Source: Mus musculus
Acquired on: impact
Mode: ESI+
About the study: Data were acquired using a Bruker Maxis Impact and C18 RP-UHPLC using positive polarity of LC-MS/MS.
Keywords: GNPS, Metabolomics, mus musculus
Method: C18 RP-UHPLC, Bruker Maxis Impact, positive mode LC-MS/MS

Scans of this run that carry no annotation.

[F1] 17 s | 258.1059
84.0436 4
84.0793 6
86.0966 20
98.9830 12
104.1048 44
110.0689 4
124.0377 9
124.9977 100
126.0025 3
126.0533 2
127.0023 3
129.0167 3
129.1011 2
130.0512 3
130.0847 5
132.0998 3
136.0610 3
137.0434 2
143.0083 3
147.1087 3
166.0593 7
184.0696 51
185.0707 2
258.1082 4

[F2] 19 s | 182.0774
91.0531 100
92.0564 7
95.0479 40
96.0508 2
103.0522 4
105.0425 4
107.0472 24
109.0628 5
117.0554 3
118.0628 8
119.0468 64
120.0506 6
123.0416 53
124.0450 4
136.0729 73
137.0758 6
147.0410 9
165.0509 2

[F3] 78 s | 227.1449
70.0671 4
82.0534 3
83.0615 10
86.0977 28
93.0452 4
110.0715 100
111.0744 8
156.0766 37
157.1341 3

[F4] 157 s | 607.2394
86.0972 5
88.0399 5
136.0762 3
143.0441 3
150.0587 5
185.0549 9
185.1642 2
195.0395 4
201.1221 15
202.0823 12
212.0668 7
213.0505 11
229.1178 3
230.0765 56
231.0817 5
238.0818 7
256.0920 9
263.1430 4
268.0548 5
273.1178 9
274.1190 3
282.0693 2
293.0406 3
300.0834 3
310.0654 9
327.0923 7
327.1632 5
328.0775 27
329.0808 4
345.1040 100
346.1061 16
347.1126 2
395.1554 8
413.1653 10
430.1945 5
458.1889 6

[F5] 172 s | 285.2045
70.0660 22
72.0820 7
84.0823 12
86.0968 90
87.1006 8
97.0297 5
110.0699 6
111.0445 4
115.0856 5
120.0816 5
129.1016 29
130.0853 49
130.9995 5
147.1118 54
148.1167 7
156.0764 5
181.1346 5
185.1649 33
186.1693 5
209.1168 5
213.1626 4
226.1500 12
244.1653 100
245.1679 8
251.1418 6

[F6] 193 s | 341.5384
70.0676 6
72.0817 22
84.0824 16
86.0971 81
110.0716 100
120.0816 7
129.1015 60
136.0798 7
138.0674 6
141.1021 8
143.1187 27
166.0602 8
166.0861 6
176.1189 17
178.1341 20
183.1153 6
185.1642 27
207.0867 11
209.0889 11
212.0899 5
213.1571 5
223.1584 7
224.1743 9
226.1156 8
229.1163 7
229.1552 13
231.1685 6
233.1359 7
234.1232 10
235.0836 8
244.1265 10
245.1858 7
251.1499 13
252.1101 11
253.0953 9
339.2014 13

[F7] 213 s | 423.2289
110.0717 3
124.0760 15
143.0817 3
180.1015 100
181.1043 9
303.1703 14
304.1730 2

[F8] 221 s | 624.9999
229.1538 2
393.9702 2
455.9863 2
475.9932 3
477.9891 4
540.0048 11
558.0175 4
622.0280 100
623.0311 15

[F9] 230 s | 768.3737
70.0667 7
86.0974 17
120.0807 47
185.0922 14
201.1240 11
213.0868 100
214.0900 12
219.1339 19
229.1172 8
229.1553 22
233.1661 13
247.1088 8
249.1238 10
253.1656 17
261.1593 8
270.1932 10
279.1336 14
298.1772 12
326.1728 38
360.1548 10
360.1931 9
378.2008 8
413.1702 7
413.2040 11
417.2613 11
431.2130 77
432.2168 16
479.7340 10
480.2389 8
553.2727 11
578.2846 8
629.8267 8
659.3044 9
659.8104 12
714.3919 10
716.3542 8

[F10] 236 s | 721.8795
102.0548 6
120.0825 5
155.0460 4
172.0718 21
181.0972 5
199.1093 7
213.0850 6
216.0997 5
217.1342 8
229.1543 100
230.1543 12
231.0980 10
242.0769 4
267.0586 6
284.0859 6
288.1174 11
301.1145 24
310.1374 5
328.1510 5
367.1281 4
376.2205 8
385.1292 6
402.1643 13
456.2463 15
462.2667 7
473.2745 11
521.2956 5
536.2327 14
541.3275 5
557.2996 7
569.3314 16
670.3784 6
712.2692 4
712.8708 5
713.3851 7
721.8813 5

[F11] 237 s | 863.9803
86.0972 4
169.1337 8
187.1073 100
188.1113 8
197.1278 7
211.1443 4
223.1560 2
227.1015 5
251.1492 4
310.2122 5
326.1695 3
383.2291 17
384.2321 4
396.7040 3
496.3115 5
497.3143 2
501.2393 5
501.7425 2
509.7499 13
510.2525 6
550.2968 4
559.2850 18
559.7857 9
560.2894 5
615.8264 16
616.3331 8
616.8279 3
621.3292 3
672.3699 10
672.8692 7
673.3668 4
678.3555 3
721.3889 2
770.9275 2
792.4000 14
793.4037 7

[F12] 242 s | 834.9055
120.0798 7
130.0517 10
130.0626 11
147.0753 11
159.0918 23
185.1667 9
242.1139 7
256.1430 28
284.1388 45
301.1125 9
316.1239 9
333.1563 18
334.1617 8
400.1863 8
410.1794 6
416.1450 7
428.1962 9
430.2088 100
431.2101 40
486.2160 7
487.1769 15
525.2443 7
554.2458 15
555.2499 8
572.2624 9
576.2971 7
584.2407 7
600.2584 21
616.2919 8
628.2924 7
682.3055 8
699.3268 19
700.3322 10
795.3989 6
812.4155 21
813.4237 14

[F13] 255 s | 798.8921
70.0670 3
86.0975 8
119.0498 3
120.0798 2
130.0640 7
136.0744 31
159.0926 6
173.0918 100
173.1291 25
174.0953 10
201.1230 21
228.1335 3
261.1232 3
269.1245 14
269.1835 5
270.1279 5
279.0963 3
314.2072 9
336.1543 10
337.1617 2
350.1496 3
354.2135 4
382.2090 7
383.1583 2
434.1950 2
451.2211 5
479.2269 6
497.2321 20
498.2416 5
582.3211 3
632.2847 3
643.2741 3
660.2985 10
661.3021 4
678.3221 2
696.4191 2

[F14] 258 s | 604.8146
70.0663 14
84.0815 5
86.0962 4
116.0721 4
120.0810 29
127.0878 4
129.1015 34
130.1084 4
142.0857 6
148.0028 7
169.0985 4
183.1520 9
185.0930 5
187.1070 48
188.1097 5
199.1067 8
201.1234 7
213.0866 5
215.1036 16
226.1185 7
229.1539 100
230.1591 15
231.1540 5
272.1213 5
276.1696 15
309.1455 5
344.1810 12
357.2043 4
362.1695 5
373.1847 5
391.1987 24
401.1825 5
486.2651 9
490.2673 6
504.2757 9
539.2717 4

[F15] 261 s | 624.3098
393.9702 2
475.9925 2
477.9888 4
540.0065 10
558.0167 4
622.0291 100

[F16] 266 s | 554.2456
137.0578 2
148.0006 2
518.2309 3
523.2853 2
536.2356 12
537.2383 4
551.3814 3
552.3025 4
554.2469 100

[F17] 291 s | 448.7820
107.0861 3
119.0877 5
121.1005 4
133.1019 6
135.1177 4
145.1001 6
146.1055 3
147.1146 3
149.1326 3
159.1170 15
160.1190 3
161.1335 9
173.1319 4
177.1290 3
181.1221 3
185.1316 3
195.1373 3
199.1505 7
201.1680 6
207.1361 4
235.1695 4
255.2123 6
273.1825 3
337.2540 10
355.2626 42
356.2636 10
373.2717 8
374.2766 4
399.2228 4
401.2440 3
411.2204 13
412.2223 5
429.2311 37
430.2320 11
435.2380 5
447.2422 100

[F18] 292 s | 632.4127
145.1013 3
147.1155 4
149.1304 2
159.1175 10
161.1315 7
173.1301 3
193.1271 2
195.1394 4
207.1386 3
223.1330 3
235.1710 3
245.1527 3
319.2393 4
337.2543 9
343.2620 3
355.2626 100
356.2664 23
357.2712 4
373.2741 27
374.2798 9
391.2869 4
411.2207 6
412.2257 2
429.2321 17
430.2314 3
431.2743 3
445.2300 3
447.2419 43
448.2432 13
465.2529 70
466.2552 21
467.2544 5
481.2493 5
483.2651 12
484.2649 4
632.4098 15

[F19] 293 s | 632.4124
245.1523 10
253.1598 5
271.1697 12
297.1837 4
317.2259 8
335.2368 38
336.2382 9
353.2472 100
354.2503 29
355.2587 8
371.2580 55
372.2617 13
389.2689 14
390.2338 5
399.2372 18
399.7365 8
408.2415 25
408.7444 14
409.2037 4
409.2444 5
417.2466 29
417.7486 20
418.2503 6
426.2523 53
426.7548 34
427.2147 16
427.2563 12
428.2187 4
433.2326 10
445.2253 56
446.2292 15
463.2355 37
464.2405 12
481.2465 72
482.2500 19
499.2576 7

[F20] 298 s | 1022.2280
159.1159 3
337.2522 10
338.2574 3
343.2599 3
355.2629 80
356.2664 17
373.2733 100
374.2775 28
375.2786 5
391.2850 66
392.2877 18
393.2899 3
817.5833 4
818.5770 2

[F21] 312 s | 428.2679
119.0849 3
133.1004 2
145.1023 4
147.1155 5
159.1161 5
161.1315 3
185.1308 3
199.1469 5
213.1639 6
227.1432 3
227.1780 3
245.1528 6
247.1687 4
254.2017 3
255.2083 2
259.1689 2
261.1855 5
273.1831 3
337.2534 4
355.2633 100
356.2664 24
357.2690 4
373.2737 8
393.2087 5
411.2202 15
412.2274 4

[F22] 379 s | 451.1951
198.0456 4
239.2389 5
282.2759 10
313.2732 100
314.2762 15
387.1481 4
405.1586 22
406.1653 7
421.1409 5
423.1690 21

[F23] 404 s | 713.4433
713.4453 100

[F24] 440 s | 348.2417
81.0719 5
90.0153 3
93.0210 8
96.0898 3
99.0212 6
112.0292 48
121.0345 14
121.1027 6
131.0020 34
135.1160 5
149.0116 45
149.1320 3
167.0220 16
223.0475 41
224.0459 3
230.1344 8
237.2193 8
293.1751 24
294.1852 3
311.1895 100
312.1948 18
329.2002 69
330.2033 12

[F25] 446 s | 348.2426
79.0563 2
81.0706 2
93.0220 5
95.0866 4
112.0277 12
112.9915 3
121.1000 4
131.0011 21
135.1109 2
137.0121 2
149.0123 21
149.1331 2
167.0220 12
193.1163 3
223.0493 7
230.1348 3
237.2219 3
259.1212 2
293.1790 23
294.1844 3
311.1893 100
311.2531 2
312.1927 15
313.1924 2
329.1990 57
330.2021 10
348.2428 2

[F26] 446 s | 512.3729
109.1008 5
112.0284 24
121.0333 5
131.0015 6
135.1160 5
149.0139 16
167.0222 9
193.1164 14
223.0506 27
230.1354 58
231.1395 5
237.2217 7
239.1398 5
293.1771 24
294.1830 5
311.1890 93
311.2565 6
312.1923 12
329.1991 50
330.2015 7
341.3031 23
348.2417 100
348.7451 44
349.2442 15
350.2422 4
357.7510 4
367.2180 18
385.2245 9

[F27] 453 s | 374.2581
81.0707 5
93.0697 2
95.0862 8
109.1004 5
112.0280 15
119.0873 2
121.0329 3
121.1002 3
123.1171 4
131.0020 32
133.1020 5
135.1153 2
147.1150 4
149.0114 42
161.1301 2
167.0231 18
175.1465 4
197.1202 8
206.1244 6
207.1306 2
223.0486 8
243.1430 3
245.2247 5
263.2377 11
264.2393 2
319.1961 22
320.1956 5
337.2048 100
337.2705 4
338.2086 20
339.2100 4
341.2018 3
355.2149 15
356.2180 2

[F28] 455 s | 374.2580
81.0709 6
93.0202 4
93.0712 4
95.0859 9
99.0205 2
107.0863 4
109.1022 5
112.0281 18
112.9878 4
121.1011 3
123.1144 3
131.0003 39
133.0998 3
135.1161 3
137.1336 3
147.1194 3
149.0120 30
149.1302 3
150.0158 2
167.0233 15
185.0342 2
197.1202 10
206.1235 6
223.0487 11
243.1432 2
245.2306 3
263.2372 12
319.1961 25
320.1942 4
337.2049 100
338.2085 19
339.2104 3
341.1983 4
355.2159 14
356.2193 3

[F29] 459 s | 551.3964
95.0863 3
109.1011 4
121.1008 2
123.1162 4
131.0021 15
135.1166 2
137.1313 2
149.0117 20
167.0222 9
197.1197 38
206.1243 31
223.0501 3
243.1431 14
263.2364 10
264.2391 2
319.1932 18
320.1996 3
337.2043 75
337.2733 7
338.2089 16
355.2165 10
356.2186 3
374.2577 100
374.7600 57
375.2622 13
375.7628 2
376.2542 2
393.2304 7

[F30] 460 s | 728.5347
197.1196 7
206.1244 7
243.1430 7
319.1950 2
337.2050 9
337.2737 3
374.2580 99
374.7599 50
375.2612 14
375.7612 2
376.2562 2
377.2664 100
378.2700 17
393.2312 2
